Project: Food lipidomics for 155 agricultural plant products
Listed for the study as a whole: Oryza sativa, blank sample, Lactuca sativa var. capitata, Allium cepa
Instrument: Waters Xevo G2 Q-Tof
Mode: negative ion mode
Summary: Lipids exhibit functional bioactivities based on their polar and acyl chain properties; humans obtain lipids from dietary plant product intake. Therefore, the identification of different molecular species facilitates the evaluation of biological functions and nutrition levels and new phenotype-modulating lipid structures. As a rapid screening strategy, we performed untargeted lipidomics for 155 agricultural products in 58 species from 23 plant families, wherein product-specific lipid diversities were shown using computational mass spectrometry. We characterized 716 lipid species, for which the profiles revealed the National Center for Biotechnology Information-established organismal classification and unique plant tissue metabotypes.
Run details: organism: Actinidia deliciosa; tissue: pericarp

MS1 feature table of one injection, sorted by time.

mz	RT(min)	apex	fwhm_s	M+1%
322.714	1.59	4.1e2	3	-
101.933	1.59	3.0e2	2	-
195.812	1.59	2.5e2	2	-
144.923	1.59	2.4e2	2	-
118.925	1.59	1.4e2	2	-
749.429	1.60	4.8e2	4	38
299.198	1.60	2.0e2	4	-
137.009	1.60	3.4e2	2	-
564.337	1.61	4.5e2	3	-
199.939	1.61	2.0e2	4	-
144.879	1.62	3.9e2	2	-
121.042	1.62	1.8e2	3	-
106.041	1.62	1.2e2	3	-
129.015	1.62	2.2e2	3	-
191.054	1.62	1.2e2	2	-
195.808	1.62	3.9e2	1	-
219.848	1.62	3.7e2	4	-
177.914	1.62	2.2e2	3	-
257.820	1.63	4.6e2	2	-
255.827	1.63	3.2e2	2	-
123.057	1.63	1.6e2	3	-
667.053	1.64	1.1e2	3	-
279.909	1.64	3.4e2	2	-
147.940	1.64	2.4e2	2	-
322.717	1.65	3.0e2	3	-
107.025	1.65	2.1e2	2	-
324.716	1.65	2.0e2	3	-
187.946	1.65	1.8e2	2	-
667.064	1.65	3.1e2	2	-
195.811	1.66	1.6e2	2	-
136.052	1.66	1.1e2	2	-
192.022	1.66	2.2e2	3	-
177.906	1.67	1.9e2	3	-
337.213	1.67	1.7e2	2	-
197.808	1.67	2.4e2	4	-
142.039	1.67	1.2e2	2	-
155.952	1.68	3.6e2	2	-
101.934	1.68	1.2e2	4	-
99.923	1.68	1.2e2	3	-
318.716	1.69	4.3e2	1	-
943.704	1.69	2.8e2	2	-
221.837	1.70	2.6e2	2	-
159.974	1.70	1.5e2	1	-
219.842	1.71	2.8e2	3	-
173.009	1.71	1.8e2	2	-
518.360	1.72	1.5e2	2	-
473.361	1.73	5.4e2	2	-
121.041	1.73	1.7e2	2	-
158.979	1.73	4.9e2	3	-
322.719	1.73	3.3e2	2	-
183.944	1.73	2.8e2	2	-
147.938	1.73	1.9e2	4	-
142.882	1.73	1.6e2	2	-
136.049	1.73	1.4e2	1	-
324.715	1.74	2.2e2	3	-
318.723	1.74	1.5e2	3	-
123.057	1.74	1.4e2	2	-
192.020	1.75	1.4e2	3	-
148.057	1.75	1.4e2	2	-
634.194	1.75	1.3e2	4	-
477.283	1.75	1.3e2	2	-
716.285	1.75	4.3e2	4	-
144.880	1.75	2.0e2	2	-
692.215	1.75	1.3e2	2	-
173.004	1.76	1.6e2	2	-
101.937	1.78	1.7e2	1	-
121.038	1.78	3.0e2	2	-
144.885	1.78	1.6e2	3	-
585.215	1.78	1.1e2	4	-
597.320	1.79	2.3e2	4	-
144.880	1.79	1.7e2	4	-
183.940	1.79	1.7e2	2	-
107.025	1.79	1.1e2	3	-
320.718	1.79	5.7e2	3	-
195.812	1.80	2.4e2	6	-
155.947	1.81	2.9e2	4	-
279.910	1.82	3.2e2	5	-
255.827	1.82	1.7e2	6	-
221.843	1.83	2.2e2	4	-
769.437	1.84	2.8e2	3	-
197.808	1.85	3.6e2	2	-
183.944	1.85	2.6e2	2	-
318.718	1.85	1.5e2	4	-
469.337	1.86	2.1e2	1	-
144.925	1.86	1.6e2	5	-
515.337	1.87	5.4e2	3	-
134.893	1.87	1.4e2	2	-
134.034	1.87	1.1e2	3	-
322.716	1.87	2.5e2	1	-
159.979	1.87	2.1e2	2	-
221.846	1.88	2.7e2	2	-
137.010	1.88	1.2e2	5	-
130.042	1.88	2.0e2	3	-
255.824	1.89	1.5e2	3	-
299.201	1.89	1.4e2	2	-
219.844	1.90	5.3e2	3	-
472.343	1.90	3.5e2	3	-
320.719	1.90	3.2e2	4	-
232.991	1.90	1.1e2	3	-
160.838	1.91	1.8e2	2	-
540.326	1.92	5.1e2	3	-
99.922	1.92	2.2e2	2	-
139.957	1.92	1.5e2	1	-
155.952	1.92	2.0e2	5	-
173.009	1.92	1.7e2	2	-
453.281	1.93	2.4e2	2	-
121.041	1.93	1.9e2	2	-
118.926	1.93	1.7e2	3	-
541.337	1.93	1.5e2	2	-
324.712	1.94	2.5e2	4	-
148.051	1.95	2.9e2	2	-
279.908	1.95	2.2e2	3	-
320.714	1.95	3.0e2	2	-
142.884	1.95	2.2e2	4	-
119.024	1.95	1.4e2	2	-
109.043	1.95	5.6e2	2	-
167.876	1.95	1.1e2	2	-
107.027	1.96	1.5e2	1	-
183.944	1.96	2.1e2	2	-
144.880	1.97	2.2e2	4	-
99.925	1.97	1.1e2	2	-
197.808	1.97	3.3e2	4	-
322.713	1.97	2.9e2	4	-
123.053	1.97	1.7e2	3	-
191.054	1.98	1.0e2	2	-
221.846	1.99	3.2e2	2	-
320.709	2.00	3.3e2	3	-
192.019	2.00	4.8e2	2	-
255.828	2.00	2.1e2	2	-
162.839	2.00	1.2e2	2	-
158.970	2.01	5.5e2	2	-
195.814	2.01	3.1e2	2	-
121.041	2.01	3.1e2	2	-
130.041	2.01	2.2e2	6	-
144.925	2.02	3.6e2	2	-
118.926	2.02	2.9e2	1	-
106.037	2.02	2.5e2	2	-
303.988	2.02	1.1e2	2	-
102.935	2.02	1.2e2	3	-
109.042	2.03	4.5e2	5	-
615.369	2.03	3.1e2	5	-
107.024	2.03	2.0e2	3	-
566.346	2.03	3.0e2	3	-
147.935	2.03	1.4e2	3	-
134.037	2.03	1.4e2	5	-
142.885	2.03	1.1e2	2	-
478.299	2.04	4.5e2	2	-
192.025	2.04	2.2e2	2	-
279.910	2.04	1.9e2	2	-
159.975	2.04	1.8e2	1	-
318.724	2.04	1.7e2	3	-
530.353	2.04	4.3e2	1	-
320.712	2.04	2.8e2	5	-
219.847	2.05	2.6e2	2	-
144.879	2.05	4.2e2	2	-
235.921	2.05	4.0e2	2	-
173.011	2.05	1.6e2	2	-
680.388	2.05	2.0e2	2	-
863.511	2.05	1.6e2	3	-
255.823	2.06	1.7e2	4	-
199.947	2.06	1.3e2	2	-
141.025	2.06	1.5e2	3	-
411.311	2.07	3.4e2	3	-
195.811	2.08	2.9e2	3	-
144.881	2.08	2.3e2	1	-
567.349	2.08	1.1e2	2	-
101.931	2.08	2.7e2	3	-
279.917	2.08	2.2e2	2	-
324.712	2.08	2.0e2	3	-
320.718	2.09	5.4e2	2	-
107.024	2.10	1.7e2	2	-
155.953	2.10	1.8e2	4	-
221.845	2.11	3.6e2	2	-
183.945	2.11	2.6e2	3	-
123.053	2.11	2.5e2	2	-
889.525	2.11	2.7e2	3	-
109.043	2.13	5.3e2	1	-
890.524	2.13	1.2e2	1	-
279.911	2.13	1.6e2	3	-
107.024	2.13	1.4e2	1	-
121.039	2.13	1.1e2	2	-
197.806	2.14	3.6e2	5	-
324.713	2.15	2.6e2	2	-
130.042	2.15	2.0e2	3	-
192.023	2.15	1.6e2	3	-
649.372	2.15	1.4e2	5	-
724.352	2.16	2.8e2	3	-
134.032	2.17	4.7e2	3	-
109.039	2.17	4.5e2	3	-
698.392	2.17	2.0e2	4	-
671.474	2.17	1.5e2	4	-
602.338	2.18	3.4e2	2	-
662.330	2.19	3.6e2	4	-
1176.742	2.19	1.2e2	3	-
199.801	2.21	2.2e2	5	-
725.338	2.21	1.2e2	3	-
624.389	2.22	2.0e2	2	-
199.938	2.22	1.5e2	2	-
129.019	2.22	1.2e2	6	-
158.975	2.23	5.1e2	6	-
322.709	2.23	3.8e2	2	-
322.715	2.24	3.6e2	8	-
600.345	2.24	3.3e2	4	-
121.039	2.24	2.0e2	1	-
219.846	2.25	5.2e2	3	-
142.885	2.25	2.8e2	4	-
192.025	2.25	2.3e2	2	-
144.877	2.25	2.1e2	1	-
191.057	2.25	1.8e2	2	-
182.838	2.25	1.3e2	2	-
279.909	2.25	2.6e2	1	-
221.844	2.26	2.6e2	3	-
324.715	2.26	2.2e2	1	-
123.056	2.26	2.0e2	1	-
200.860	2.26	2.2e2	3	-
671.475	2.26	1.5e2	3	-
320.718	2.27	3.7e2	2	-
144.926	2.27	2.4e2	3	-
195.812	2.28	3.2e2	5	-
279.908	2.28	3.5e2	2	-
488.869	2.29	1.2e2	3	-
197.809	2.30	4.9e2	7	-
121.044	2.30	1.1e2	2	-
221.902	2.30	2.3e2	2	-
144.879	2.33	4.1e2	3	-
753.436	2.33	2.3e2	5	-
475.338	2.33	2.0e2	3	-
155.956	2.33	1.6e2	2	-
550.339	2.34	3.4e2	2	-
173.007	2.34	3.1e2	4	-
299.201	2.34	2.0e2	4	-
279.906	2.34	2.8e2	5	-
144.921	2.34	2.2e2	5	-
129.022	2.34	1.9e2	3	-
115.919	2.34	1.1e2	2	-
674.203	2.35	3.4e2	3	-
618.197	2.35	2.8e2	3	-
616.200	2.36	3.5e2	4	-
318.725	2.36	1.7e2	4	-
676.198	2.37	3.5e2	3	-
159.979	2.37	1.7e2	3	-
616.188	2.38	2.7e2	4	-
277.219	2.38	5.6e2	2	-
148.049	2.39	3.0e2	2	-
195.810	2.40	3.5e2	3	-
219.851	2.40	2.1e2	2	-
584.271	2.40	1.6e2	3	-
144.926	2.40	4.4e2	2	-
320.716	2.41	3.0e2	3	-
134.893	2.41	2.1e2	1	-
142.881	2.41	3.1e2	1	-
480.308	2.42	3.9e2	2	-
144.883	2.43	1.9e2	2	-
148.052	2.43	1.6e2	3	-
322.714	2.44	2.9e2	2	-
568.372	2.44	2.2e2	2	-
106.041	2.44	2.0e2	1	-
136.054	2.44	1.3e2	2	-
568.359	2.45	4.7e2	4	-
415.316	2.45	4.4e2	2	-
134.896	2.45	2.0e2	4	-
197.808	2.45	4.8e2	2	-
455.349	2.45	3.2e2	2	-
617.377	2.45	1.6e2	3	-
431.321	2.46	4.4e2	4	45
118.923	2.46	2.4e2	3	-
180.834	2.47	4.9e2	2	-
195.812	2.47	2.3e2	5	-
180.846	2.47	3.9e2	1	-
318.719	2.47	1.7e2	2	-
322.714	2.48	3.3e2	2	-
653.432	2.48	2.4e2	2	-
159.974	2.48	1.4e2	2	-
182.836	2.48	1.4e2	2	-
257.820	2.48	1.1e2	3	-
413.303	2.48	2.9e2	2	-
192.024	2.48	1.8e2	2	-
122.038	2.48	1.2e2	3	-
221.841	2.48	2.2e2	4	-
107.026	2.49	2.2e2	2	-
142.883	2.49	1.7e2	3	-
137.008	2.49	1.3e2	1	-
221.903	2.49	2.0e2	2	-
123.055	2.49	1.6e2	2	-
610.385	2.50	2.3e2	1	-
158.979	2.50	5.0e2	3	-
101.934	2.50	2.3e2	2	-
219.842	2.51	4.8e2	3	-
322.719	2.51	3.0e2	3	-
110.040	2.51	1.9e2	2	-
134.894	2.51	1.6e2	2	-
674.198	2.51	1.0e2	4	-
106.042	2.52	1.4e2	2	-
195.815	2.52	3.7e2	3	-
101.929	2.52	2.2e2	2	-
102.930	2.53	2.4e2	2	-
318.719	2.53	2.2e2	1	-
299.197	2.53	2.4e2	2	-
279.906	2.53	1.7e2	5	-
144.925	2.53	2.2e2	3	-
322.713	2.54	4.9e2	7	-
144.883	2.55	1.9e2	3	-
147.943	2.55	1.8e2	2	-
341.897	2.55	1.4e2	2	-
136.052	2.55	1.5e2	2	-
107.024	2.55	1.2e2	3	-
193.019	2.55	1.1e2	2	-
109.040	2.57	5.3e2	5	-
122.035	2.57	1.7e2	3	-
920.538	2.57	1.1e2	2	-
137.009	2.58	1.5e2	5	-
195.810	2.58	3.7e2	2	-
320.719	2.59	4.4e2	6	-
578.375	2.59	4.0e2	2	-
199.806	2.59	3.2e2	2	-
324.715	2.59	2.3e2	3	-
115.003	2.59	4.3e2	8	-
101.934	2.59	2.2e2	3	-
255.821	2.59	1.6e2	3	-
577.377	2.59	5.0e2	3	-
155.950	2.59	4.4e2	2	-
318.717	2.60	1.7e2	2	-
144.882	2.61	3.1e2	2	-
200.854	2.61	1.9e2	2	-
111.006	2.62	5.2e2	4	-
121.039	2.62	3.8e2	1	-
118.921	2.62	1.8e2	2	-
635.412	2.62	4.9e2	2	63
109.036	2.62	5.6e2	2	-
455.334	2.63	2.1e2	2	-
199.802	2.63	1.8e2	3	-
183.943	2.64	3.9e2	2	-
136.049	2.64	2.4e2	2	-
221.844	2.64	3.1e2	5	-
695.452	2.64	1.6e2	2	-
115.000	2.64	1.4e2	2	-
147.940	2.65	1.2e2	2	-
159.978	2.65	1.8e2	2	-
255.826	2.65	1.3e2	2	-
183.947	2.65	1.8e2	1	-
322.710	2.66	3.2e2	2	-
324.708	2.66	2.4e2	2	-
1104.589	2.66	2.3e2	3	-
148.052	2.66	1.8e2	4	-
200.857	2.66	3.3e2	3	-
219.844	2.67	3.5e2	2	-
144.921	2.67	3.1e2	3	-
192.022	2.67	3.0e2	2	-
279.233	2.67	3.7e2	3	-
257.820	2.67	1.1e2	3	-
109.041	2.68	4.6e2	2	-
454.342	2.68	4.1e2	1	-
116.928	2.68	2.2e2	3	-
318.718	2.68	1.9e2	1	-
199.808	2.68	1.1e2	2	-
136.044	2.69	2.7e2	2	-
155.951	2.69	1.3e2	2	-
144.883	2.69	3.4e2	2	-
324.716	2.70	1.7e2	2	-
109.037	2.70	3.4e2	1	-
279.237	2.70	2.6e2	2	-
107.022	2.70	2.3e2	2	-
199.805	2.70	2.1e2	2	-
123.058	2.71	2.0e2	5	-
219.845	2.71	4.5e2	2	-
109.042	2.72	3.3e2	4	-
225.804	2.72	1.5e2	3	-
121.043	2.72	1.4e2	3	-
967.564	2.73	3.2e2	2	-
134.894	2.73	4.7e2	2	-
195.810	2.74	3.4e2	2	-
160.842	2.74	1.9e2	2	-
610.371	2.74	1.8e2	3	-
1104.588	2.75	1.7e2	3	-
99.924	2.75	1.6e2	2	-
136.049	2.76	3.4e2	2	-
461.363	2.76	2.4e2	2	-
322.715	2.76	4.3e2	1	-
197.809	2.76	3.0e2	1	-
465.306	2.77	4.6e2	2	-
134.034	2.77	1.8e2	1	-
111.012	2.78	4.9e2	2	-
195.811	2.78	2.8e2	3	-
221.902	2.79	2.9e2	2	-
144.877	2.79	2.7e2	2	-
121.034	2.79	1.2e2	3	-
846.475	2.80	2.7e2	2	-
695.473	2.80	1.3e2	3	-
832.494	2.80	2.0e2	3	-
118.924	2.80	2.5e2	2	-
200.853	2.80	2.0e2	2	-
219.845	2.81	3.8e2	2	-
322.716	2.81	3.2e2	2	-
107.027	2.81	2.4e2	1	-
134.895	2.81	2.3e2	2	-
601.389	2.81	3.5e2	2	-
159.976	2.81	2.5e2	2	-
465.316	2.81	1.9e2	3	-
419.350	2.82	3.6e2	1	-
115.003	2.82	3.1e2	1	-
